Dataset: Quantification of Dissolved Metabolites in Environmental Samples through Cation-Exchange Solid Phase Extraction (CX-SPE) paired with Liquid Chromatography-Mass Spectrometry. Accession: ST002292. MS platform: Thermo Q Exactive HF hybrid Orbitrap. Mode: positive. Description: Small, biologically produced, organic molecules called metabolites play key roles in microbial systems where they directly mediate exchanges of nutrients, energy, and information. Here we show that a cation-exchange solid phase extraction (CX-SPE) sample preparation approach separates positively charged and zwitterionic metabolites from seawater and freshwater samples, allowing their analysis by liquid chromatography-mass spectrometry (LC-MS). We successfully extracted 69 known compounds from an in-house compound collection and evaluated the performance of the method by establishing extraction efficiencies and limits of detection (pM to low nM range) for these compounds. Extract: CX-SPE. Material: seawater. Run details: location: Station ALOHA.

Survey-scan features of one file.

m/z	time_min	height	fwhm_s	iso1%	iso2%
465.912	9.46	2.2e4	9	-	-
336.326	9.46	2.2e4	20	-	-
349.995	9.47	1.3e5	20	-	-
178.123	9.47	7.0e4	71	-	-
368.601	9.47	5.5e4	20	49	-
112.062	9.47	4.3e4	19	-	-
678.998	9.47	3.5e4	9	-	-
308.010	9.47	3.4e4	16	-	-
302.306	9.49	1.9e4	12	-	-
229.199	9.49	1.7e4	12	-	-
105.045	9.50	8.1e4	15	-	-
416.216	9.50	2.4e4	11	-	-
84.081	9.50	2.1e4	9	-	-
532.721	9.52	3.3e4	52	-	-
445.383	9.52	3.3e4	69	-	-
108.081	9.52	2.4e4	29	-	-
104.107	9.54	3.3e4	45	-	-
442.275	9.54	2.8e4	123	-	-
288.290	9.54	2.7e4	29	-	-
474.646	9.54	2.2e4	11	-	-
144.081	9.54	1.8e4	13	-	-
464.993	9.55	3.1e4	80	-	-
199.127	9.55	2.7e4	11	-	-
147.077	9.55	2.3e4	12	-	-
102.075	9.55	2.1e4	18	-	-
251.223	9.55	1.9e4	10	-	-
68.050	9.55	1.8e4	6	-	-
185.140	9.55	1.8e4	8	-	-
214.013	9.55	1.8e4	6	-	-
86.097	9.57	4.4e4	31	-	-
420.121	9.57	2.6e4	41	-	-
317.171	9.57	2.6e4	51	-	-
201.088	9.57	2.3e4	14	-	-
131.163	9.57	1.9e4	14	-	-
293.039	9.57	1.9e4	8	-	-
150.092	9.57	1.8e4	7	-	-
218.968	9.58	2.5e4	6	-	-
252.138	9.58	2.4e4	37	-	-
174.113	9.58	2.3e4	92	-	-
217.108	9.58	2.0e4	17	-	-
136.076	9.58	2.0e4	7	-	-
524.217	9.58	1.9e4	7	-	-
475.143	9.60	4.0e4	31	-	-
294.155	9.60	3.6e4	17	-	-
579.688	9.60	3.0e4	34	-	-
148.112	9.60	2.1e4	9	-	-
122.081	9.60	2.1e4	21	-	-
240.951	9.60	2.0e4	7	-	-
230.150	9.60	2.0e4	7	-	-
188.129	9.60	2.0e4	14	-	-
197.104	9.60	1.9e4	12	-	-
275.278	9.60	1.7e4	8	-	-
193.002	9.61	2.4e4	10	-	-
121.076	9.61	2.2e4	170	-	-
91.042	9.61	2.1e4	12	-	-
120.081	9.61	2.1e4	7	-	-
505.222	9.61	1.8e4	30	-	-
340.620	9.63	2.5e4	33	-	-
216.067	9.63	1.7e4	17	-	-
353.936	9.65	5.4e4	80	-	-
474.269	9.65	3.5e4	59	-	-
130.134	9.65	3.2e4	12	-	-
452.322	9.65	2.0e4	8	-	-
185.129	9.65	1.7e4	31	-	-
412.390	9.66	7.6e4	4	-	-
340.123	9.66	4.2e4	47	-	-
439.211	9.66	4.0e4	90	-	-
154.134	9.66	3.4e4	18	-	-
312.276	9.66	3.0e4	116	-	-
722.510	9.66	2.5e4	21	-	-
153.102	9.66	2.4e4	15	-	-
180.109	9.66	2.4e4	8	-	-
657.256	9.66	2.1e4	14	-	-
173.092	9.66	2.0e4	10	-	-
115.051	9.68	6.3e4	13	-	-
246.243	9.68	2.3e4	20	-	-
169.097	9.68	2.2e4	32	-	-
200.103	9.68	2.0e4	14	-	-
98.985	9.68	2.0e4	7	-	-
203.103	9.69	1.9e4	13	-	-
232.062	9.71	3.9e4	76	-	-
128.071	9.71	2.1e4	39	-	-
176.140	9.71	2.0e4	81	-	-
124.040	9.72	2.9e4	11	-	-
157.170	9.72	2.5e4	88	-	-
355.935	9.72	2.4e4	82	-	-
89.108	9.72	2.4e4	84	-	-
379.592	9.72	2.1e4	5	-	-
198.149	9.72	2.0e4	32	-	-
524.216	9.72	2.0e4	10	-	-
140.057	9.72	1.8e4	13	-	-
100.040	9.72	1.7e4	18	-	-
68.050	9.72	1.7e4	19	-	-
165.066	9.74	5.9e4	12	-	-
432.238	9.74	2.5e4	28	-	-
539.227	9.75	6.5e4	116	-	-
229.199	9.75	2.0e4	12	-	-
209.154	9.75	1.9e4	15	-	-
229.155	9.75	1.8e4	8	-	-
458.025	9.77	3.9e4	41	-	-
